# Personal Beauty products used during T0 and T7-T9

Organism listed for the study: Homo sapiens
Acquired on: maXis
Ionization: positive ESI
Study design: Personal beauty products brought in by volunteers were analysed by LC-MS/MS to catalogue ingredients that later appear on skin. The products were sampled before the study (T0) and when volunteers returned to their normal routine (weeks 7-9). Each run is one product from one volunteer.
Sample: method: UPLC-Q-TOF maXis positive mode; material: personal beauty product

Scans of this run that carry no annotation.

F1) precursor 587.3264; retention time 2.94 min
87.0408 <21.6> 133.0834 <35.2> 173.0792 <20.8> 179.0005 <22.0> 195.1230 <19.7> 201.0348 <17.8> 221.1315 <14.0> 233.0022 <21.2> 238.0514 <18.9> 261.1358 <15.9> 263.1443 <18.9> 267.8898 <17.0> 288.1562 <12.9> 305.1583 <16.7> 327.2166 <20.8> 331.1697 <14.8> 332.8505 <16.7> 341.2336 <19.3> 341.9317 <15.5> 347.0901 <12.5> 368.0642 <15.5> 368.9114 <17.4> 466.1647 <11.0> 485.2636 <23.1> 489.9563 <13.6> 531.8398 <19.7> 541.1688 <14.8> 547.1975 <13.6> 549.1570 <18.6> 551.3114 <15.9> 551.4748 <17.8> 558.5420 <17.8> 580.4590 <13.3> 585.2850 <100.0> 585.4075 <13.3> 587.3224 <56.1>

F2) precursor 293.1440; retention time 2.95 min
89.0641 <20.1> 97.9534 <9.5> 133.0872 <18.4> 145.0143 <5.5> 181.0758 <15.5> 188.0979 <18.7> 192.0225 <15.2> 193.1205 <13.5> 203.0552 <11.5> 218.1056 <19.5> 232.0079 <10.3> 233.0673 <18.1> 235.0306 <8.3> 236.0527 <12.1> 240.1448 <16.1> 249.1211 <12.1> 251.0770 <14.4> 254.0083 <11.5> 260.0800 <10.3> 270.0384 <16.4> 271.1265 <17.5> 273.0883 <8.9> 275.2634 <13.8> 285.1606 <16.7> 287.0403 <19.5> 291.1234 <19.0> 291.1709 <17.5> 293.1404 <100.0>

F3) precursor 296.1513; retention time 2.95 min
89.0592 <16.4> 97.1033 <13.3> 125.0835 <17.9> 133.0826 <11.3> 151.1269 <7.2> 169.1913 <12.6> 171.2012 <16.4> 177.1128 <13.1> 182.1179 <11.3> 190.0414 <11.0> 191.0238 <14.1> 199.1283 <15.1> 206.0919 <3.6> 211.9551 <14.1> 220.1040 <11.3> 235.0886 <12.3> 236.9026 <10.5> 238.0085 <11.5> 253.9418 <14.9> 254.0654 <9.5> 255.0740 <7.4> 257.8597 <25.4> 272.1332 <9.5> 273.1311 <10.8> 275.0399 <3.8> 278.9574 <11.8> 294.2626 <7.9> 296.1503 <100.0>

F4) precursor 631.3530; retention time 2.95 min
87.0424 <20.5> 89.0592 <35.1> 99.0425 <27.8> 131.0676 <18.5> 133.0849 <21.9> 134.0913 <35.6> 158.0798 <19.5> 173.0452 <22.9> 173.0834 <36.1> 177.1171 <28.3> 219.1259 <21.5> 233.0781 <26.3> 251.0703 <28.3> 261.1249 <35.1> 267.9061 <21.9> 287.1447 <42.4> 305.1599 <19.5> 309.1860 <33.2> 332.1835 <21.0> 334.8264 <20.5> 345.1964 <19.0> 367.1685 <18.5> 394.2190 <22.4> 409.1676 <24.4> 412.2335 <30.2> 429.0760 <20.5> 474.0656 <17.6> 503.3044 <19.0> 526.2750 <20.5> 543.2911 <20.5> 569.4288 <22.9> 573.7205 <20.5> 586.2784 <22.9> 587.3236 <25.9> 588.3141 <25.9> 631.3569 <100.0>

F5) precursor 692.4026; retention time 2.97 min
89.0630 <15.8> 90.0620 <17.7> 99.0485 <23.3> 129.0543 <20.7> 133.0838 <50.0> 155.0663 <22.2> 161.1136 <17.7> 175.0937 <13.2> 177.1106 <37.2> 221.1375 <6.8> 243.1176 <20.7> 305.1583 <17.7> 306.1628 <19.2> 336.1847 <4.1> 374.8343 <15.8> 375.2116 <13.5> 399.2120 <16.9> 415.2542 <12.8> 453.9699 <16.2> 463.2592 <14.3> 516.9313 <13.9> 526.8042 <11.3> 569.3102 <12.8> 586.7985 <13.5> 586.9381 <12.4> 625.4688 <6.8> 637.0615 <6.4> 675.3170 <23.3> 675.3766 <35.0> 676.3712 <16.5> 677.3953 <16.2> 679.3925 <18.8> 679.4058 <13.2> 681.6707 <13.5> 684.2839 <7.1> 692.4055 <100.0>

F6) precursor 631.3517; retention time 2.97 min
89.0555 <14.2> 95.0476 <13.2> 99.0465 <25.5> 99.0623 <17.2> 109.0302 <12.5> 111.0418 <23.0> 133.0848 <28.4> 134.0913 <14.2> 155.0708 <13.7> 173.0871 <21.3> 178.9979 <12.5> 187.0361 <14.5> 218.1235 <13.0> 221.1552 <14.7> 240.1572 <14.2> 287.1548 <12.7> 305.1623 <15.7> 349.1889 <15.4> 350.2007 <13.0> 350.3756 <12.3> 352.2014 <12.0> 360.9554 <14.5> 367.2028 <12.5> 371.2328 <13.2> 393.2171 <14.5> 438.0003 <13.5> 455.2415 <13.5> 472.9668 <12.7> 481.1428 <13.7> 525.2813 <13.7> 543.2906 <14.7> 548.8496 <13.2> 585.2825 <14.2> 613.9873 <13.7> 629.3094 <13.5> 631.3536 <100.0>

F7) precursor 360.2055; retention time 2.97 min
79.0448 <42.9> 102.9462 <46.6> 113.0480 <56.4> 129.0521 <42.1> 133.0852 <91.0> 135.0276 <37.6> 144.0758 <81.2> 163.0752 <71.4> 166.0738 <40.6> 166.0927 <48.9> 172.0607 <33.1> 173.0818 <38.3> 175.0937 <60.9> 175.1884 <45.1> 177.1092 <37.6> 178.1133 <33.1> 188.1062 <61.6> 197.1080 <100.0> 199.1213 <45.9> 219.1215 <92.4> 243.1641 <34.6> 285.1707 <47.3> 290.9335 <34.6> 293.1315 <42.1> 298.0532 <50.4> 299.0700 <51.1> 315.2806 <71.4> 330.6888 <33.8> 333.0428 <51.9> 349.1798 <76.7> 351.2010 <48.1> 351.7165 <53.4> 352.2088 <45.9>

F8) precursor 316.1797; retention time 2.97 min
81.0368 <28.9> 87.0445 <25.7> 89.0580 <73.5> 99.0456 <17.4> 100.0541 <32.8> 111.0468 <20.6> 129.0588 <23.7> 131.9750 <24.5> 133.0851 <100.0> 146.1008 <23.3> 149.0567 <52.2> 163.0980 <24.9> 173.0818 <20.2> 175.0963 <19.4> 177.0272 <22.1> 177.1065 <31.2> 189.0097 <24.1> 189.0424 <24.5> 193.9086 <20.2> 197.0243 <29.2> 198.1085 <29.2> 199.0946 <22.5> 217.1045 <20.9> 218.0942 <20.2> 219.0670 <24.5> 219.1184 <48.2> 244.0018 <22.5> 250.1419 <27.3> 261.1377 <17.8> 266.9341 <17.4> 268.9354 <20.6> 275.1422 <17.0> 277.0899 <22.9> 299.0631 <18.2> 307.1801 <26.1> 307.6777 <22.9>

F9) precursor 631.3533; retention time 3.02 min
99.0445 <25.3> 125.0635 <30.6> 177.1323 <20.0> 205.0886 <11.8> 217.1147 <28.6> 219.1141 <10.6> 221.1375 <22.0> 234.0534 <4.9> 257.1133 <14.3> 257.8023 <15.9> 334.9102 <11.8> 344.0414 <20.0> 365.1448 <13.9> 365.9316 <9.0> 379.9204 <21.2> 393.2171 <16.3> 398.0372 <23.7> 409.2240 <20.0> 452.1842 <15.1> 453.8640 <26.1> 460.0642 <11.4> 473.1009 <10.6> 479.0390 <13.1> 509.1998 <20.8> 511.9669 <26.5> 516.1406 <25.7> 536.1949 <21.2> 542.1127 <21.6> 543.2936 <17.6> 545.9149 <14.7> 568.9688 <11.4> 587.3235 <23.7> 625.9362 <10.6> 629.2381 <14.3> 629.3118 <100.0> 631.3480 <64.5>

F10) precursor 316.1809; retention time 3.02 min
89.0595 <54.9> 102.0726 <31.9> 125.0590 <32.4> 133.0859 <38.0> 144.0798 <29.1> 149.0623 <63.9> 150.0633 <53.5> 153.0884 <31.0> 155.0958 <32.9> 155.1219 <25.8> 166.0906 <23.5> 174.0666 <28.6> 183.0716 <25.4> 188.1012 <100.0> 189.0465 <26.3> 210.1242 <28.6> 215.0283 <42.7> 243.1207 <24.4> 251.9468 <24.4> 264.1126 <22.1> 271.1339 <21.6> 277.0912 <21.6> 281.0865 <23.9> 283.1741 <25.4> 293.1414 <30.5> 307.1724 <62.0> 307.6638 <22.1> 308.6759 <24.9>

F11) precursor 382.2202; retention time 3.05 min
88.0471 <30.5> 89.0606 <100.0> 99.0445 <66.1> 107.0548 <36.8> 111.0426 <33.3> 133.0863 <75.9> 134.0946 <42.0> 137.0612 <34.5> 144.0774 <57.5> 165.1151 <33.9> 173.0766 <31.6> 175.0911 <31.0> 177.1125 <93.7> 188.1047 <42.0> 189.0726 <37.4> 195.1231 <48.3> 197.1081 <36.2> 206.1120 <36.2> 210.1098 <42.0> 241.1297 <31.0> 259.0839 <33.9> 263.1508 <32.8> 272.1628 <35.1> 276.1523 <31.0> 279.0970 <32.2> 305.1593 <35.1> 318.1783 <32.2> 351.1949 <34.5> 359.1901 <29.3> 371.2067 <37.4> 372.2065 <36.2> 373.2170 <65.0> 373.7198 <34.5> 374.2035 <32.2> 380.6726 <31.0>

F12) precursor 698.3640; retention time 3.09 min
89.0573 <17.2> 132.8763 <25.1> 133.0863 <57.7> 141.9117 <17.2> 195.1258 <21.1> 200.0326 <17.2> 220.9335 <19.4> 221.1463 <21.5> 277.9124 <15.8> 343.9455 <16.8> 360.2457 <15.4> 399.1127 <14.7> 441.2598 <10.4> 443.0071 <12.5> 462.7843 <10.0> 466.9634 <19.4> 489.0591 <14.3> 522.4920 <24.0> 523.8380 <13.6> 531.0012 <17.9> 558.7347 <11.1> 564.2509 <18.6> 586.7407 <19.4> 612.8499 <13.6> 653.8138 <18.3> 671.8549 <18.3> 678.9898 <11.5> 679.3965 <17.6> 679.4872 <17.9> 680.4045 <29.0> 680.4175 <12.5> 684.4815 <10.8> 693.8702 <12.5> 696.3178 <21.1> 696.4341 <93.6> 698.3605 <100.0>

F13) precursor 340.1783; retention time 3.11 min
83.0789 <34.1> 87.0464 <32.9> 89.0611 <37.7> 102.0686 <32.3> 124.0805 <47.3> 133.0864 <55.7> 144.0798 <34.7> 147.0635 <37.7> 155.0996 <46.1> 155.1764 <36.5> 166.0897 <38.3> 168.1122 <43.1> 177.1204 <76.7> 184.0022 <32.3> 187.0932 <33.5> 195.1369 <24.0> 206.0977 <38.9> 215.0866 <28.1> 219.0759 <32.9> 221.1345 <35.3> 226.8679 <29.9> 232.9780 <31.1> 234.8966 <22.2> 257.2440 <28.7> 260.0255 <32.3> 265.1637 <19.2> 280.1241 <34.7> 282.0706 <19.8> 282.9293 <23.4> 291.9075 <25.8> 293.1043 <35.9> 301.0190 <37.1> 307.0191 <22.8> 330.1901 <28.7> 338.1742 <26.3> 340.1801 <100.0>

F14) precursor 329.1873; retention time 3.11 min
89.0630 <44.9> 101.9622 <36.7> 133.0853 <38.5> 133.1102 <54.2> 134.0914 <38.5> 144.0815 <51.4> 149.0568 <39.5> 166.0875 <100.0> 166.1153 <15.6> 173.0766 <25.7> 177.1118 <30.3> 188.1006 <18.3> 210.1167 <61.5> 225.2300 <39.5> 246.9483 <54.2> 247.8645 <24.8> 266.1584 <12.8> 271.0619 <27.5> 286.8888 <41.3> 289.2169 <43.1> 300.0644 <37.6> 304.1347 <12.8>

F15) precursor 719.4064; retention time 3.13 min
83.0481 <17.1> 89.0581 <36.0> 111.0426 <19.2> 131.0471 <17.7> 133.0867 <49.6> 134.0890 <20.1> 155.0724 <13.5> 156.0940 <14.4> 159.1088 <15.3> 173.0792 <14.1> 176.8262 <15.3> 177.1197 <16.5> 178.1186 <21.3> 179.0723 <21.6> 195.1313 <21.0> 233.0720 <14.4> 239.1477 <16.5> 244.1291 <16.8> 301.1570 <16.2> 305.1478 <14.7> 305.1721 <13.5> 349.1736 <17.4> 350.1821 <13.8> 403.0781 <17.7> 414.7803 <18.6> 436.2379 <15.6> 437.2391 <13.5> 439.2534 <13.5> 504.4199 <17.4> 507.7025 <20.1> 541.9321 <13.5> 569.4003 <20.1> 627.5286 <19.8> 631.3533 <14.7> 717.3564 <16.5> 719.4023 <100.0>

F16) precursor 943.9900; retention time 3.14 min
248.9580 <24.0> 358.7267 <4.4> 359.2427 <26.0> 366.9857 <22.8> 438.8910 <13.3> 490.7135 <17.7> 535.0722 <22.8> 543.7755 <21.5> 549.9725 <22.8> 552.2266 <39.2> 553.1520 <43.7> 564.7231 <10.1> 573.2492 <14.6> 600.0090 <28.5> 642.8549 <26.6> 673.8143 <18.4> 677.9541 <17.1> 690.8153 <27.9> 691.1968 <13.9> 708.5677 <20.3> 736.8864 <20.3> 755.8842 <30.4> 761.4913 <23.4> 780.0853 <24.0> 790.1564 <22.8> 824.4918 <29.1> 827.9833 <37.4> 828.5668 <29.7> 880.7091 <23.4> 886.0742 <23.4> 891.4911 <17.1> 893.3381 <28.5> 926.1354 <22.2> 932.8873 <12.7> 943.9902 <100.0>

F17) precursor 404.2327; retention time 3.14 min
87.0464 <55.3> 89.0596 <100.0> 100.0501 <55.3> 125.0568 <41.5> 144.0797 <52.0> 166.0897 <48.8> 175.1015 <38.2> 177.1145 <40.6> 184.1409 <49.6> 189.0370 <41.5> 201.0714 <44.7> 219.1229 <61.0> 238.0545 <47.2> 241.1378 <59.3> 254.1450 <39.8> 261.1390 <46.3> 285.1640 <53.7> 301.0811 <45.5> 321.0391 <38.2> 348.0018 <38.2> 351.7016 <42.3> 358.1960 <39.8> 360.7175 <67.5> 371.2021 <42.3> 378.6582 <38.2> 380.1877 <40.6> 393.2091 <52.0> 394.2094 <49.6> 395.2182 <38.2> 395.7310 <83.7> 395.7717 <61.0>

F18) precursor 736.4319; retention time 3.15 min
87.0427 <13.4> 113.0586 <12.3> 133.0864 <26.2> 134.0868 <16.0> 155.0705 <17.5> 177.1109 <31.1> 217.1089 <9.7> 222.1408 <12.0> 238.9879 <10.4> 239.1509 <10.9> 273.0293 <13.4> 340.1696 <9.9> 349.1823 <13.9> 377.0971 <9.7> 418.9530 <11.8> 429.2739 <11.1> 482.2818 <10.4> 483.9028 <12.3> 515.1431 <9.9> 516.8907 <12.5> 581.0820 <11.6> 587.3237 <10.6> 602.9785 <9.7> 605.0892 <9.7> 617.0849 <16.3> 623.2634 <10.6> 634.0697 <9.9> 674.8058 <10.1> 686.1679 <11.1> 688.8107 <10.9> 698.4338 <11.8> 708.5681 <15.8> 719.4139 <12.3> 721.4093 <11.1> 722.4042 <10.4> 736.4284 <100.0>

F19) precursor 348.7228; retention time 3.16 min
89.0596 <48.1> 102.0666 <27.0> 105.0322 <26.1> 107.0771 <30.7> 111.0426 <24.5> 122.0626 <26.6> 131.0737 <23.7> 133.0850 <100.0> 144.0742 <55.2> 146.0984 <30.7> 155.0987 <79.2> 161.0607 <21.2> 164.1152 <24.5> 166.0915 <48.6> 168.1096 <27.4> 177.1147 <72.6> 182.9855 <17.0> 201.1110 <23.2> 210.1201 <25.7> 221.1380 <43.2> 223.1524 <20.8> 225.7524 <20.3> 243.0960 <19.9> 243.1520 <30.7> 250.8090 <22.0> 251.0830 <23.2> 261.1359 <18.3> 296.1755 <21.2> 307.6848 <28.2> 309.1827 <18.3> 311.1993 <17.8> 324.0383 <18.7> 327.2167 <20.3> 340.2069 <41.1> 340.7068 <21.6> 341.2191 <23.7>

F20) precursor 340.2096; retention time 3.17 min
80.0537 <31.8> 89.0581 <73.2> 102.0726 <36.8> 104.9833 <15.5> 124.0896 <30.9> 133.0857 <100.0> 134.0914 <20.5> 155.0976 <36.4> 163.0727 <22.7> 165.1023 <20.9> 174.1322 <32.3> 175.0911 <22.3> 177.1129 <61.4> 178.1239 <35.0> 186.1319 <30.9> 199.1199 <22.3> 211.0329 <25.5> 217.0181 <22.7> 221.1369 <19.1> 226.0721 <28.6> 239.1497 <32.7> 252.0289 <30.0> 253.0303 <20.9> 254.9217 <20.5> 256.1452 <14.1> 265.1508 <16.8> 273.0194 <27.3> 278.9375 <20.0> 282.9661 <18.2> 298.1048 <14.6> 302.8153 <15.0> 309.1896 <27.3> 311.1327 <13.6> 319.8862 <15.5> 335.0885 <13.6> 338.1011 <18.6>

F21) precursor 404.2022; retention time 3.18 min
88.9317 <13.2> 89.0602 <27.7> 104.0281 <10.7> 111.0430 <18.3> 122.0604 <10.9> 123.1368 <13.0> 131.0608 <11.4> 133.0850 <36.4> 133.1240 <10.1> 134.0937 <9.9> 166.0897 <10.5> 186.0885 <11.0> 187.0932 <10.1> 188.1007 <20.1> 230.1120 <17.4> 241.1354 <11.8> 243.1301 <10.1> 252.1236 <22.8> 261.1391 <11.9> 263.1476 <9.9> 276.1582 <12.3> 296.1652 <12.5> 298.1700 <10.7> 306.1732 <11.0> 331.2169 <11.6> 349.1743 <14.6> 363.0017 <11.4> 377.1974 <9.9> 391.2368 <11.9> 393.2081 <28.9> 393.7101 <33.4> 394.2232 <20.3> 395.2219 <12.1> 401.7065 <12.1> 404.2035 <100.0>

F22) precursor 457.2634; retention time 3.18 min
87.0408 <46.4> 89.0597 <92.7> 111.0447 <60.0> 119.0049 <73.7> 131.0676 <70.0> 133.0843 <76.4> 143.0674 <43.7> 175.1004 <50.9> 177.1126 <100.0> 191.0524 <64.6> 193.1039 <69.1> 199.0985 <63.6> 207.0622 <76.4> 232.0020 <58.2> 243.1283 <73.7> 285.7015 <51.8> 287.1581 <42.7> 291.0828 <45.5> 312.1609 <57.3> 323.0549 <42.7> 332.1691 <45.5> 365.2094 <49.1> 373.2504 <43.7> 407.1275 <55.5> 412.6818 <51.8> 415.2138 <43.7> 425.2188 <55.5> 434.1950 <88.2> 434.2515 <46.4> 435.1950 <48.2> 436.7240 <51.8> 439.1953 <48.2> 442.1833 <51.8> 446.2601 <43.7> 448.2614 <55.5> 457.2650 <59.1>

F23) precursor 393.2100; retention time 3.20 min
89.0587 <74.7> 99.0471 <30.5> 111.0425 <28.0> 129.0543 <25.7> 133.0850 <100.0> 143.0792 <18.7> 145.0094 <17.3> 166.0895 <20.8> 175.1003 <20.2> 177.1130 <49.0> 185.1087 <17.6> 188.1033 <18.4> 208.1002 <19.3> 210.1240 <19.3> 217.1029 <20.2> 221.1328 <21.0> 230.1132 <45.2> 252.1282 <45.5> 261.1389 <19.6> 263.1504 <21.0> 274.1398 <34.6> 303.1342 <33.1> 327.1481 <18.7> 347.1713 <42.1> 349.1871 <24.2> 376.2094 <19.0> 382.2409 <20.5> 382.7219 <17.6> 391.7046 <20.5> 393.2085 <29.1>

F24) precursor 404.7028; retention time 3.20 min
87.0452 <11.9> 88.0527 <14.8> 89.0586 <20.0> 90.0638 <13.0> 99.0642 <13.2> 112.0483 <10.9> 124.0804 <11.9> 127.1126 <12.1> 129.0520 <21.2> 133.0866 <10.9> 134.0843 <13.0> 141.0793 <13.0> 146.0911 <11.5> 155.0695 <11.7> 176.0761 <11.5> 177.1089 <11.5> 188.1060 <13.4> 199.1169 <12.8> 208.1059 <13.2> 219.1217 <24.5> 221.1373 <11.9> 231.1215 <11.1> 233.8830 <11.3> 243.1237 <11.3> 285.1639 <13.0> 305.6689 <10.9> 323.1833 <12.5> 347.1734 <18.1> 375.2037 <11.1> 391.1814 <11.5> 393.7108 <24.7> 395.2372 <15.4> 395.7320 <12.8> 402.1964 <11.9> 404.7039 <100.0>

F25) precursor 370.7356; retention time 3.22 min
89.0612 <92.7> 102.0675 <45.5> 111.0677 <25.2> 117.0933 <24.5> 124.0827 <25.9> 131.0653 <18.5> 133.0857 <100.0> 144.0726 <26.6> 155.0984 <25.9> 155.1219 <20.3> 164.1049 <17.5> 166.0948 <16.1> 168.1116 <24.8> 177.1128 <37.4> 178.1079 <17.1> 188.1002 <24.8> 190.1291 <22.4> 199.1298 <23.4> 209.0419 <17.1> 210.1164 <43.0> 221.1408 <38.5> 232.1260 <23.8> 242.1514 <22.0> 243.1541 <28.3> 254.1477 <24.5> 287.1683 <15.7> 310.9713 <15.0> 313.2928 <21.3> 340.7233 <21.7> 347.1604 <21.0> 354.2188 <17.1> 362.2246 <45.5> 362.7198 <20.3> 369.1749 <18.5> 370.7311 <17.8>

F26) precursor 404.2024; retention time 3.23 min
87.0427 <35.6> 89.0602 <66.5> 90.0620 <36.9> 99.0425 <90.6> 100.0461 <41.6> 102.0726 <69.8> 109.0344 <46.3> 133.0867 <100.0> 134.0889 <43.6> 145.0885 <34.9> 153.0810 <41.6> 155.0752 <40.3> 155.0958 <57.0> 164.9234 <48.3> 166.0922 <42.3> 173.0766 <38.9> 177.1079 <40.9> 210.1241 <49.7> 219.1247 <78.5> 221.1402 <38.9> 239.9661 <43.0> 241.1347 <73.2> 260.0831 <41.6> 261.1438 <52.4> 263.1507 <47.0> 285.1639 <37.6> 288.0145 <49.0> 303.1473 <49.0> 305.1464 <38.9> 372.1065 <40.3> 373.2079 <38.3> 384.7403 <39.6> 387.8309 <41.6> 393.7138 <38.9> 395.2289 <44.3> 395.7123 <43.0>

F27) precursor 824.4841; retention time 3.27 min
89.0592 <19.3> 117.0911 <24.3> 125.0301 <17.4> 127.0432 <24.3> 133.0847 <22.5> 134.0936 <27.1> 155.0699 <14.2> 173.0791 <24.3> 176.0999 <23.9> 177.1091 <19.7> 186.9952 <16.1> 221.1360 <25.2> 305.1512 <22.9> 331.1732 <23.9> 350.1858 <20.2> 373.8880 <23.4> 419.0748 <27.5> 463.2548 <22.5> 473.0358 <13.8> 481.9803 <24.3> 548.1790 <26.1> 565.8007 <20.6> 573.7156 <14.7> 577.9852 <17.4> 581.0673 <14.2> 618.1566 <15.1> 695.9557 <14.7> 718.6843 <22.0> 720.4388 <17.0> 724.3660 <17.9> 727.4404 <17.9> 729.1680 <16.5> 769.1631 <20.6> 807.4727 <16.1> 822.0026 <17.9> 824.4795 <100.0>

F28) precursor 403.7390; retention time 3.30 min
89.0598 <66.8> 102.0680 <30.0> 111.0740 <26.2> 124.0782 <32.6> 133.0866 <100.0> 144.0725 <36.9> 155.0970 <34.8> 164.1024 <33.2> 166.0871 <27.8> 168.9999 <20.3> 171.0139 <25.1> 177.1118 <27.3> 178.1212 <25.7> 210.1154 <34.2> 219.0581 <20.8> 243.1485 <35.8> 254.1477 <32.1> 260.1119 <21.9> 261.1389 <42.2> 263.9800 <28.9> 265.1635 <24.1> 305.1604 <31.0> 320.1527 <21.4> 327.6805 <30.5> 373.2079 <34.8> 385.2161 <24.6> 394.0175 <37.4> 395.2255 <33.2> 397.2356 <23.5> 402.2004 <27.3>

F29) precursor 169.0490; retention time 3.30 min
85.0306 <31.6> 99.0445 <30.0> 116.0287 <39.5> 127.0374 <50.0> 128.0378 <26.8> 141.0556 <23.2> 151.0951 <24.7> 157.0243 <15.8> 169.0515 <100.0>

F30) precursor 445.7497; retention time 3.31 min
84.9227 <15.9> 89.0601 <36.4> 117.0975 <17.1> 133.0866 <27.8> 134.0867 <16.9> 144.0797 <18.8> 147.1044 <17.1> 166.0934 <18.5> 177.1141 <34.0> 182.0642 <16.9> 186.0965 <16.1> 207.1234 <18.8> 208.1002 <17.3> 210.1175 <16.9> 230.1161 <15.9> 242.1389 <16.1> 261.1344 <17.8> 266.2166 <19.2> 274.1383 <35.6> 296.1577 <27.6> 318.1729 <16.1> 375.1999 <15.7> 391.1980 <28.3> 393.2101 <17.3> 393.7079 <23.3> 406.2412 <15.7> 420.2241 <19.2> 426.7811 <19.2> 427.2453 <18.8> 434.7567 <29.9> 435.2200 <29.7> 435.2570 <21.1> 435.7853 <15.7> 436.7837 <16.6> 437.2400 <100.0> 437.7375 <24.7>

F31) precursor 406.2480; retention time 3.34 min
89.0595 <100.0> 102.0639 <31.4> 124.0818 <29.9> 133.0858 <93.1> 134.0844 <21.5> 138.0426 <26.0> 146.0983 <26.4> 151.0951 <34.5> 155.0948 <24.5> 159.0335 <23.8> 164.8519 <16.5> 168.1095 <22.2> 172.0971 <16.5> 175.0936 <31.0> 177.1146 <73.2> 177.1487 <28.0> 189.0456 <16.9> 190.1208 <33.0> 199.1318 <23.0> 221.1381 <45.2> 225.0926 <19.5> 225.1373 <31.4> 233.1326 <19.2> 243.1519 <25.3> 265.0081 <16.5> 280.9097 <26.0> 309.1893 <16.5> 324.8509 <16.9> 327.1804 <18.0> 337.1949 <18.4> 353.2167 <19.2> 361.0987 <21.1> 362.2211 <22.2> 391.1893 <28.3> 391.7596 <16.9> 404.7040 <24.9>

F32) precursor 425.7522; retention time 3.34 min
87.0408 <35.1> 89.0578 <39.9> 133.0882 <27.4> 155.0674 <29.2> 166.1152 <36.3> 175.0909 <38.1> 177.1113 <55.4> 188.1053 <43.5> 195.1229 <50.0> 197.1023 <32.2> 221.0782 <30.3> 232.1315 <45.8> 233.1174 <35.1> 233.1478 <28.6> 244.1228 <38.1> 253.1377 <34.5> 254.1350 <39.9> 276.1503 <49.4> 299.2314 <31.0> 312.8003 <30.3> 327.1840 <42.8> 345.2000 <29.8> 400.9733 <32.7> 401.2202 <40.5> 403.8925 <45.2> 406.2572 <33.9> 407.7524 <36.3> 417.2523 <53.0> 417.7392 <100.0> 417.7949 <36.9> 418.2368 <32.2> 421.1977 <32.2>

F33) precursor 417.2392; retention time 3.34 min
87.0426 <36.2> 89.0597 <100.0> 119.8978 <35.4> 133.0855 <64.6> 144.0779 <40.4> 149.0179 <41.8> 161.0025 <39.0> 166.0845 <61.7> 174.0272 <39.0> 175.1093 <36.2> 177.1051 <40.4> 188.1087 <31.9> 210.1240 <40.4> 220.0154 <37.6> 221.1787 <44.7> 232.1322 <48.2> 243.1608 <46.1> 251.0859 <51.8> 254.0051 <32.6> 254.1540 <30.5> 261.1292 <39.7> 267.0314 <35.4> 293.1075 <39.0> 311.0763 <36.2> 332.9156 <26.2> 337.0963 <27.7> 347.1640 <27.7> 354.7726 <27.7> 360.9099 <31.2> 374.9765 <34.0> 395.2259 <41.1> 401.0609 <35.4> 407.2435 <37.6> 417.2410 <31.9>

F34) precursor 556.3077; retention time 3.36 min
89.0582 <77.0> 111.0447 <80.5> 113.0628 <37.4> 133.0857 <100.0> 134.0867 <40.8> 146.0984 <40.8> 155.0716 <52.9> 175.0939 <55.2> 178.1197 <40.2> 195.1213 <48.9> 217.1060 <86.8> 218.1030 <39.6> 219.1288 <38.5> 227.1075 <40.2> 261.1297 <66.7> 283.1433 <66.7> 283.1767 <85.1> 297.6861 <47.7> 305.1629 <55.8> 317.1825 <54.6> 327.1770 <39.1> 331.2167 <43.7> 382.2216 <44.8> 393.2143 <68.9> 435.2171 <49.4> 437.2356 <73.6> 449.2551 <40.8> 459.2415 <75.3> 521.1841 <41.9> 523.3123 <40.8> 535.9969 <39.1> 545.3141 <43.7> 545.8224 <90.2> 546.8348 <47.1> 553.8273 <64.9> 556.3081 <64.9>

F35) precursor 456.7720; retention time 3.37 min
83.9127 <34.6> 89.0598 <100.0> 122.0647 <34.6> 123.0772 <45.8> 129.0570 <36.6> 130.0522 <35.3> 131.0706 <54.9> 133.0849 <88.9> 155.1070 <39.9> 165.0818 <34.0> 168.1018 <33.3> 197.1136 <51.6> 208.1003 <49.7> 218.1147 <43.8> 221.1368 <38.6> 241.1378 <37.9> 274.1425 <40.5> 283.1734 <35.3> 287.1548 <33.3> 293.6797 <71.9> 294.1705 <41.2> 299.0871 <39.2> 307.1741 <50.3> 307.6742 <34.0> 309.1941 <44.4> 318.1711 <41.2> 332.1653 <40.5> 334.7646 <35.9> 371.2136 <37.3> 373.2041 <40.5> 391.1934 <41.8> 448.7622 <52.9> 449.2578 <35.9> 450.2838 <33.3> 454.9615 <35.3> 456.7785 <37.3>

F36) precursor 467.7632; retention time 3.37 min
87.0464 <31.5> 89.0590 <100.0> 111.0468 <27.9> 124.0805 <30.5> 133.0853 <83.3> 134.0890 <38.6> 188.1061 <30.5> 190.0414 <28.4> 199.1227 <37.6> 207.0634 <29.4> 221.1397 <62.9> 222.9979 <29.4> 226.0990 <35.5> 232.1265 <34.5> 241.1316 <30.5> 243.1579 <34.0> 274.1044 <30.5> 283.1734 <28.4> 296.1377 <30.0> 298.1664 <32.5> 304.0861 <28.4> 318.1629 <37.6> 330.7032 <29.4> 349.1858 <81.2> 395.2221 <27.9> 415.7161 <36.5> 417.2212 <29.4> 429.7187 <27.4> 433.2038 <32.5> 433.8744 <28.9> 448.2233 <29.4> 457.2717 <59.9> 459.2478 <59.9> 459.7401 <29.4> 461.2779 <37.6> 463.2549 <27.4>

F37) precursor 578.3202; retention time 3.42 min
87.0439 <63.2> 89.0579 <100.0> 113.0607 <31.9> 133.0842 <87.4> 135.0784 <30.2> 149.0107 <28.6> 153.0677 <36.3> 173.0818 <33.5> 183.9279 <35.7> 196.0211 <28.6> 199.0947 <43.9> 221.1529 <34.6> 227.1345 <35.7> 243.1255 <41.7> 261.1307 <35.7> 287.1462 <43.4> 295.1909 <29.1> 309.1616 <34.1> 349.1795 <33.0> 360.2005 <33.5> 371.2290 <34.1> 418.7373 <31.3> 419.2338 <30.2> 438.7287 <29.1> 463.2550 <31.9> 470.2600 <31.3> 481.2603 <50.0> 521.2477 <30.8> 521.3839 <30.8> 558.5187 <32.4> 565.9664 <31.9> 567.3246 <30.8> 568.8266 <29.7> 569.3368 <30.2> 575.8425 <37.4> 576.3702 <39.0>

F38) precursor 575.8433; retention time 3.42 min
87.0455 <44.5> 89.0592 <57.5> 101.0209 <41.1> 113.0592 <61.6> 121.0872 <36.3> 125.0346 <37.7> 125.0546 <33.6> 133.0854 <72.6> 137.0612 <47.9> 151.0943 <38.4> 177.1137 <46.6> 201.1110 <36.3> 217.1023 <34.3> 261.1246 <45.9> 283.1701 <35.6> 305.1549 <61.6> 316.1779 <63.0> 327.1699 <47.9> 329.1542 <36.3> 386.6614 <39.0> 390.9851 <37.0> 393.2029 <37.0> 393.2329 <79.4> 400.9537 <46.6> 415.7202 <41.1> 426.7486 <39.0> 482.0067 <34.3> 482.2629 <39.7> 491.1585 <44.5> 503.2959 <43.1> 545.2834 <32.9> 545.3159 <34.9> 567.3308 <100.0> 568.3340 <48.6> 569.3262 <35.6> 575.8474 <80.1>

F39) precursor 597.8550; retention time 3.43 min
87.0401 <18.6> 89.0597 <29.3> 91.0476 <19.3> 109.0665 <19.6> 111.0447 <15.9> 133.0853 <100.0> 137.0571 <25.7> 173.0845 <15.6> 177.1114 <20.5> 199.0941 <38.6> 206.1141 <16.6> 221.1388 <42.3> 222.1438 <16.4> 239.1491 <37.4> 243.1220 <23.0> 250.1389 <16.1> 265.1742 <16.4> 275.9111 <17.4> 305.1553 <35.9> 327.1951 <16.4> 328.1991 <15.6> 346.7126 <16.1> 349.1809 <30.6> 371.2316 <21.8> 393.2056 <35.9> 394.2214 <20.3> 415.7405 <16.1> 434.7736 <18.6> 456.7656 <16.4> 481.2620 <44.8> 565.2973 <23.7> 589.3358 <69.4> 589.8488 <40.1> 590.3676 <20.5> 594.7791 <18.3> 597.8634 <22.7>

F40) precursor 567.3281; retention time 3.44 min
87.0424 <45.7> 89.0622 <22.5> 99.0445 <20.2> 117.0912 <33.3> 133.0863 <100.0> 134.0931 <26.7> 175.0910 <24.4> 177.1080 <46.1> 180.1328 <19.8> 181.0865 <19.4> 219.1259 <23.6> 224.1066 <24.0> 232.1322 <31.0> 239.1481 <30.2> 243.1239 <26.0> 243.1579 <24.4> 261.1391 <21.3> 265.1605 <20.2> 275.1060 <32.6> 288.1530 <21.3> 305.1688 <19.0> 316.1814 <19.4> 316.6801 <20.2> 325.1880 <23.3> 327.1949 <24.0> 338.1888 <22.9> 351.1949 <21.7> 351.2433 <21.7> 481.2520 <20.5> 498.5393 <23.3> 511.3194 <26.0> 525.1948 <20.2> 525.5275 <22.9> 545.3188 <23.6> 555.2723 <27.5> 558.5140 <20.2>
